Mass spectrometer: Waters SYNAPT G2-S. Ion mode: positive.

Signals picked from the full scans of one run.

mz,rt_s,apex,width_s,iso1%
686.9310,666,3.6e3,24,-
654.4196,666,3.4e3,62,-
710.1202,666,3.3e3,50,-
713.6580,671,4.6e3,21,-
669.4246,671,4.6e3,34,-
743.8710,671,4.4e3,25,-
717.9578,671,4.1e3,42,-
704.2635,671,4.1e3,16,-
777.3127,671,4.0e3,33,-
705.4536,671,4.0e3,21,-
727.9578,671,3.9e3,38,-
733.2832,671,3.8e3,62,109
663.4161,671,3.6e3,33,-
772.6903,671,3.6e3,21,-
725.7900,671,3.4e3,34,-
696.1045,671,3.2e3,21,-
721.4446,674,4.0e3,45,-
722.2716,674,3.9e3,29,-
731.9732,674,3.5e3,34,-
754.4722,674,3.2e3,29,-
697.0983,674,3.2e3,26,-
692.4554,678,4.0e3,29,-
797.5093,678,3.9e3,45,-
816.5191,678,3.7e3,62,-
714.1133,678,3.5e3,41,-
786.5168,678,3.0e3,29,-
674.4283,683,4.3e3,70,-
721.2862,683,4.3e3,34,110
703.2872,683,3.6e3,25,-
704.1107,683,3.6e3,29,-
755.8737,683,3.5e3,29,-
764.0869,683,3.1e3,38,-
741.6910,683,2.6e3,17,-
734.9656,683,2.6e3,29,-
689.4324,686,4.3e3,53,-
687.4473,686,4.1e3,33,-
650.4064,686,3.8e3,54,-
703.6627,686,3.8e3,25,-
842.5426,686,3.7e3,25,-
838.5485,686,3.6e3,29,-
